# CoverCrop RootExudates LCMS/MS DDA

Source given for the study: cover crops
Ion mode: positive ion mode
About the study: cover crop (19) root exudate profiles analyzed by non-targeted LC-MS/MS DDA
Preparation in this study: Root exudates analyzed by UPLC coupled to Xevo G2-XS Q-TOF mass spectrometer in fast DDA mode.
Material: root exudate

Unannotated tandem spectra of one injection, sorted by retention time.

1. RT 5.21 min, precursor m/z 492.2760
strong (>30%): 118.091 135.044 144.105 151.043 151.063 161.133 179.036 204.155 209.106 209.125 218.048 249.125 251.122 283.199 317.106 325.137 350.204 400.238 410.942 412.223 428.285 437.799 448.304 448.789 455.183 457.245 474.926 476.173

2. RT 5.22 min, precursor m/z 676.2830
strong (>30%): 127.040 204.086 239.097 298.850 306.138 315.144 326.167 333.157 362.204 365.199 366.178 377.075 387.179 451.159 483.204 515.250 538.555 544.094 545.744 556.752 569.754 577.266 615.243 626.170 644.327 658.364
medium (5-30%): 456.696 457.140

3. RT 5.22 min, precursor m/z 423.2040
strong (>30%): 152.107 240.198
medium (5-30%): 112.121 124.112 126.124 126.131 142.127 152.114 153.089 157.192 203.054 217.103 244.162 246.146 252.194 266.113 319.160 321.170 323.241 324.108 343.232 343.262 349.200 379.244 383.167 388.214 405.209 423.202

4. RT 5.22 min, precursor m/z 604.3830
strong (>30%): 84.043 120.074 130.058 181.139 184.081 202.110 214.126 226.147 247.098 283.132 321.178 322.087 330.800 379.206 385.184 411.167 423.359 424.162 432.726 451.143 464.179 473.233 495.318 505.220 506.554 545.695 547.790 560.239

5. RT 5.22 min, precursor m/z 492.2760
strong (>30%): 107.054 121.085 135.032 147.045 151.081 152.054 156.106 171.083 172.133 213.157 269.131 273.180 289.153 324.216 331.183 331.765 356.744 385.680 386.126 401.037 408.355 413.234 414.238 431.033 475.302
medium (5-30%): 112.116 120.082 160.033

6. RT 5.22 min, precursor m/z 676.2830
strong (>30%): 90.066 159.116 259.138 266.068 412.149 418.714 440.239 459.151 487.232 488.937 489.971 497.262 526.307 542.395 548.290 552.567 558.317 574.235 591.053 599.035 606.238 634.339 636.292 640.297 647.940 658.314 658.362 660.396

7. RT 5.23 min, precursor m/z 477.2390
strong (>30%): 441.241 441.260
medium (5-30%): 97.097 143.089 152.062 168.069 177.109 177.145 227.073 260.052 267.141 268.061 282.069 288.018 309.111 319.054 342.125 355.176 360.219 392.127 392.678 411.454 415.269 442.245 442.261 447.241 459.207 459.247

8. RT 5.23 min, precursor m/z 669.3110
strong (>30%): 86.093 86.098 121.031 209.141 214.138 228.166 238.075 278.127 279.211 280.030 325.115 357.136 364.297 364.324 368.104 434.249 445.707 509.169 552.093 562.207 574.265 581.204 588.649 613.390 633.397 647.276 651.328 656.024

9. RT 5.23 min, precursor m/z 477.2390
strong (>30%): 441.233 441.247 447.236
medium (5-30%): 70.068 105.080 130.055 187.081 214.109 218.094 294.185 296.269 297.087 297.155 333.092 339.154 361.160 390.906 404.847 419.167 419.248 436.133 437.241 442.245 442.272 444.100 450.300 460.204 460.238

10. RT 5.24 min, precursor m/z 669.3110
strong (>30%): 183.099 218.099 239.097 270.199 281.133 297.104 313.157 343.204 354.243 379.216 432.699 448.144 451.152 475.229 495.136 572.935 579.784 591.338 611.311 616.268 631.824 634.096 634.352 635.476 640.378 646.295 647.449 661.895

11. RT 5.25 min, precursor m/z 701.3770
strong (>30%): 151.104 247.124 332.146 344.228 379.210 414.194 429.753 446.172 479.254 482.029 488.110 599.181 612.203 644.312 657.333 658.292 661.285 666.376 669.932 680.207 683.420 684.296
medium (5-30%): 117.066 469.169 561.333 572.267 603.251 608.276

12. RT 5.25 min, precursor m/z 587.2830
strong (>30%): 587.284
medium (5-30%): 120.083 130.046 152.118 179.123 203.069 229.163 230.148 231.100 276.165 287.118 287.177 324.178 364.126 407.229 411.203 412.740 445.025 466.271 510.776 525.298 528.289 556.146 566.863 569.286 569.308 569.337 570.349

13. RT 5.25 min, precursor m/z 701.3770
strong (>30%): 642.234 657.350 701.377
medium (5-30%): 143.017 173.060 229.124 268.147 283.049 287.172 320.127 383.168 473.215 494.189 508.178 543.227 552.100 568.920 569.593 570.202 578.878 594.278 595.274 597.797 621.245 635.231 666.292 684.282 692.465

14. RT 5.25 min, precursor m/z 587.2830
strong (>30%): 99.052 119.085 133.085 217.166 225.071 227.144 240.183 243.166 264.127 264.200 265.190 266.205 276.177 334.207 336.084 353.164 369.223 390.305 392.172 404.239 425.277 436.267 469.270 529.214 551.360 563.301 564.369 570.282

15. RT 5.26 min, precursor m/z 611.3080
strong (>30%): 166.089 181.089 210.155 267.172 272.090 359.163 365.194 383.191 402.207 410.118 412.776 431.236 441.177 450.735 453.012 463.225 467.287 476.341 489.112 495.738 508.201 575.276 577.198 581.369 590.930 593.248 593.423 598.720

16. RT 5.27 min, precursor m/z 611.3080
strong (>30%): 112.124 130.084 168.118 199.185 213.863 298.327 358.138 383.145 552.906 567.284 568.447 594.365 602.739
medium (5-30%): 152.069 250.166 298.360 341.153 347.174 369.195 384.258 394.147 448.140 496.685 500.749 513.282 539.271 561.964 567.307

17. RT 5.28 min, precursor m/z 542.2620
strong (>30%): 362.318 444.325 462.335
medium (5-30%): 127.041 169.046 173.048 205.180 248.160 293.224 322.199 349.191 349.247 355.140 363.257 363.311 368.077 369.166 372.220 399.158 402.115 420.110 443.231 445.320 460.311 482.250 507.223 534.730 542.269

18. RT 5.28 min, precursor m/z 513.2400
strong (>30%): 141.099 261.152 322.092 333.194 333.208 335.209 335.222 361.208 386.316 413.315 495.252 513.236
medium (5-30%): 109.031 157.092 199.153 203.046 244.095 263.035 290.096 299.732 336.223 385.171 390.165 453.220 456.724 482.249 487.162 490.121

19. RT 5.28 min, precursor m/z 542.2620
strong (>30%): 362.317 444.323 445.328
medium (5-30%): 298.088 298.108 352.247 353.133 363.307 363.323 396.350 437.730 460.331 462.336 497.173 499.046 499.351 525.273
weak (<5%): 151.043 175.116 187.098 220.083 234.135 323.830 341.198 372.151 399.145 452.323 463.334

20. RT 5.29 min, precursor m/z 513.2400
strong (>30%): 203.058 282.150 333.197 351.208 371.186 480.390
medium (5-30%): 131.080 159.079 173.093 191.071 207.066 235.132 254.179 261.166 282.131 289.197 316.233 334.204 335.219 335.242 353.139 359.190 396.327 422.193 445.276 493.725 496.170 496.341

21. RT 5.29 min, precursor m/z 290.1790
strong (>30%): 70.064 91.058 93.071 105.065 105.070 109.063 109.103 119.089 120.079 121.093 135.078 136.070 136.079 137.079 145.100 147.081 149.099 174.126 224.144 249.115 262.217 262.233 263.220
medium (5-30%): 107.091 109.075 129.071 161.095 233.159

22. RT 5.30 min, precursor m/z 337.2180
strong (>30%): 301.229 319.240
medium (5-30%): 100.042 115.078 142.067 150.106 151.121 153.100 161.095 173.093 175.036 182.077 189.080 191.168 193.133 195.071 196.078 200.112 204.140 220.148 223.099 223.147 229.070 255.189 260.964 262.133 281.203 319.152

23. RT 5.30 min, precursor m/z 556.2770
strong (>30%): 376.332 400.659 458.341
medium (5-30%): 93.072 149.060 157.093 227.125 244.134 277.197 344.047 361.692 377.333 386.206 387.855 388.714 395.288 415.243 456.239 459.335 464.687 476.346 483.128 500.893 502.301 538.289 539.169 539.260 548.717

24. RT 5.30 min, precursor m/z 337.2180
strong (>30%): 91.056 149.099 150.061 173.077 193.103 194.113 219.095 256.130 256.158 319.238 320.227 337.214
medium (5-30%): 93.056 95.064 114.094 157.108 166.123 197.140 205.135 206.084 208.138 209.087 240.200 254.878 256.174 301.230 319.115 320.097

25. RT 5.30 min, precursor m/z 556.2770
strong (>30%): 376.330 377.341 458.331
medium (5-30%): 140.068 141.143 205.094 238.034 248.129 265.109 280.174 295.132 379.256 394.243 395.246 407.281 412.232 414.284 425.142 428.723 438.153 459.337 483.224 510.183 538.317 539.304 539.320 540.217 556.274

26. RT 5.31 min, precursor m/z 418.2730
strong (>30%): 132.043 134.069 163.116 170.124 187.109 187.114 211.101 222.100 223.079 227.086 232.175 255.176 260.154 284.155 318.216 333.095 337.138 346.213 381.207 383.211
medium (5-30%): 136.063 143.021 194.114 225.076 239.156 337.065 337.147 356.039

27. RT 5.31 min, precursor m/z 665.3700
strong (>30%): 143.082 326.180 333.126 376.183 383.178 433.278 485.455 516.150 524.808 528.716 535.178 541.534 549.146 586.328 586.807 617.291 647.375
medium (5-30%): 152.066 436.721 480.200 529.675 543.233 557.186 583.457 607.337 622.211 647.129 657.284

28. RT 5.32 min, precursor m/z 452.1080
strong (>30%): 145.023 145.032 233.079 303.077 303.092 320.191 435.198
medium (5-30%): 112.117 127.068 149.138 228.067 245.052 257.147 268.220 269.079 284.055 288.116 343.178 359.217 370.234 379.273 410.456 416.185 434.264 435.219 435.260 435.499 443.229

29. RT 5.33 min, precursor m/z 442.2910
strong (>30%): 256.193 352.251 370.257
medium (5-30%): 112.110 112.116 114.094 128.109 142.124 184.172 193.124 210.154 228.165 229.063 229.073 238.180 251.301 257.190 259.105 269.109 270.190 284.218 353.247 353.260 371.255 371.273
weak (<5%): 265.125 314.046 425.205

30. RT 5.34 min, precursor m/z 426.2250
strong (>30%): 117.095 118.084 126.131 142.075 155.133 156.080 172.108 175.072 203.041 205.143 209.068 222.125 226.153 233.082 238.079 247.143 257.104 284.147 294.150 313.151 317.142 337.128 337.138 344.009 391.248 399.102 411.102 426.222

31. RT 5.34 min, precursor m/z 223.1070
strong (>30%): 95.060 96.938 97.950 97.971 107.058 107.066 121.074 135.092 177.139 194.099
medium (5-30%): 95.050 96.992 97.978 103.056 120.063 120.071 134.076 135.086 136.104 137.967 141.017 144.050 150.128 152.999 161.098 180.078 208.121 209.115

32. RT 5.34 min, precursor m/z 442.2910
strong (>30%): 256.193 352.251 370.258
medium (5-30%): 112.115 114.094 229.069 257.199 293.224 371.265
weak (<5%): 81.031 114.088 127.128 139.116 142.127 177.129 201.203 229.161 238.176 284.251 291.073 310.240 311.242 353.254 370.281 382.202 406.725 414.335 425.236

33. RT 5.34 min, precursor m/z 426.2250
strong (>30%): 96.082 99.043 126.138 135.046 140.061 145.070 145.106 161.076 164.104 171.099 184.141 202.126 228.169 238.045 240.198 247.199 266.139 267.155 280.162 282.250 297.219 345.201 348.244 354.267 355.257 363.143 385.200 389.190

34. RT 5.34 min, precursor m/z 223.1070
strong (>30%): 56.940 79.060 95.068 96.975 97.967 97.971 107.058 107.065 113.060 119.062 124.897 127.006 135.092 137.970 177.140 182.101 206.133 208.112 209.126
medium (5-30%): 83.086 93.077 109.069 134.027 134.992 142.015 167.134 177.075 179.075

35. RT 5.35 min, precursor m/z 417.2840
strong (>30%): 318.204 335.237 335.249
medium (5-30%): 98.096 104.070 117.058 121.031 153.063 162.063 173.134 205.053 221.955 227.093 257.268 300.207 301.190 317.218 317.228 318.243 331.198 336.236 346.216 353.071 372.166 372.200 377.230 400.149 400.287

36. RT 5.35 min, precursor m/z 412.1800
strong (>30%): 100.113 147.046
medium (5-30%): 91.062 98.026 103.110 105.073 131.048 142.047 148.049 149.058 149.071 155.081 169.105 208.091 251.124 251.136 261.156 264.077 273.188 282.156 290.213 319.233 324.164 339.111 345.150 376.300 377.181 395.201

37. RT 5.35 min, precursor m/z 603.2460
strong (>30%): 116.115 223.093 249.023 311.170 325.128 421.939 520.359 550.268 554.916 586.322
medium (5-30%): 127.044 148.051 189.073 249.118 346.133 359.137 384.171 415.103 415.163 435.242 437.748 486.144 489.205 497.217 508.721 531.343 562.261 584.230

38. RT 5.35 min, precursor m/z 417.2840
strong (>30%): 136.081 267.125 335.236 335.250
medium (5-30%): 89.070 101.097 109.101 114.000 119.096 155.073 165.094 226.125 231.151 236.062 293.155 298.128 314.110 317.222 318.198 318.208 333.163 344.191 367.208 372.192 377.105 377.163 381.712 382.096

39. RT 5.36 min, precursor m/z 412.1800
strong (>30%): 99.086 100.112 129.067 147.046 148.051 209.138 226.128 251.126 273.121 341.196 349.220
medium (5-30%): 93.065 112.117 140.070 149.078 149.099 152.098 156.083 180.098 198.090 226.113 255.147 267.124 331.198 352.361 394.203 394.217 394.258

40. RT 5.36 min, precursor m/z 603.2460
strong (>30%): 201.957 207.038 270.088 291.195 325.132 335.193 393.050 423.173 429.188 430.186 470.121 471.222 478.219 482.243 489.238 489.845 496.068 498.524 505.192 533.719 543.261 547.733 548.824 584.741
medium (5-30%): 145.105 349.090 437.170 521.180

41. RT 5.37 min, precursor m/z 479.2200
strong (>30%): 86.099 149.023 172.033 175.119 182.148 277.223 334.209 349.181 349.204 350.205 435.194 436.205 443.247 450.744 461.234 462.324
medium (5-30%): 109.068 109.100 128.053 159.048 192.931 313.138 327.190 362.679 403.104 417.231 429.163 463.139

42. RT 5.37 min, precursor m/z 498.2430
strong (>30%): 318.291 400.289 400.309
medium (5-30%): 220.098 227.155 228.158 274.122 291.196 299.148 366.158 372.302 401.298 417.305 418.301 418.317 462.219 467.308 480.270 481.286
weak (<5%): 266.220 286.124 349.193 367.187 367.793 368.652 419.313 427.133 480.248

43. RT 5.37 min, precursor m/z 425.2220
strong (>30%): 104.113 126.128 161.068 163.118 175.115 181.093 204.146 209.142 229.160 232.084 245.264 246.116 296.232 303.676 338.844 344.187 375.176 376.116 389.217
medium (5-30%): 157.106 178.095 180.100 247.186 260.186 268.058 313.120 339.144 363.149

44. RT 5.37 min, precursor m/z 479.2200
strong (>30%): 277.225 362.166 435.192 450.232
medium (5-30%): 79.054 135.084 152.053 179.031 191.115 206.135 223.000 224.945 266.207 278.225 281.149 289.178 306.118 329.179 339.102 416.185 420.259 421.116 422.302 436.191 439.132 441.240 450.742 454.219

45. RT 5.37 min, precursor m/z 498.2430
strong (>30%): 318.292 400.297
medium (5-30%): 114.090 319.300 336.246 362.175 372.126 372.306 401.298 418.298 418.315 480.248 498.246
weak (<5%): 117.070 154.137 200.173 278.239 337.177 347.215 359.115 359.227 398.283 416.300 423.320 432.251 434.216 480.266 481.293

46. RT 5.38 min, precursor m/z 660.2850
strong (>30%): 511.250 538.267
medium (5-30%): 70.070 133.092 188.018 193.128 227.182 327.083 381.185 392.847 402.095 437.253 441.217 467.191 467.232 471.237 491.248 498.336 505.720 509.062 512.258 539.265 556.868 612.172 630.269 633.281 633.299 644.347

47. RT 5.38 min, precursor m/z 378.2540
strong (>30%): 360.276
medium (5-30%): 104.070 116.069 135.118 275.207 306.249 342.265 361.274
weak (<5%): 58.074 74.060 86.057 93.072 108.087 139.110 173.138 182.117 280.196 282.084 293.222 295.250 304.223 306.262 324.242 343.277 347.180 360.222 361.237 361.252

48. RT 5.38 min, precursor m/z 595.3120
strong (>30%): 104.111 120.051 142.108 159.115 185.085 214.064 272.075 298.109 317.188 331.068 334.133 335.196 339.097 339.120 370.174 416.214 428.152 431.183 438.152 460.219 472.955 486.129 510.781 516.252 559.189 578.345 578.408 587.780

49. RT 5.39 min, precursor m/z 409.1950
strong (>30%): 133.107 147.083 258.829 258.893 261.171 309.184 310.147 333.205 349.095 349.206 391.170 391.212 409.189
medium (5-30%): 109.067 132.998 138.051 163.114 178.084 247.146 253.111 253.164 266.098 270.116 327.149 337.076 349.186 357.126 369.176

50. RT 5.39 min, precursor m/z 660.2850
strong (>30%): 511.254 538.265
medium (5-30%): 283.716 290.137 349.190 445.197 471.234 473.251 529.067 561.150 627.041 634.313 637.077 652.352

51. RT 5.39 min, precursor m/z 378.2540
strong (>30%): 360.276
medium (5-30%): 74.059 104.074 121.102 342.266 361.244 361.272 361.291
weak (<5%): 86.061 93.069 95.054 100.078 107.051 117.052 145.102 181.164 209.196 253.177 263.200 296.143 321.173 324.253 343.260
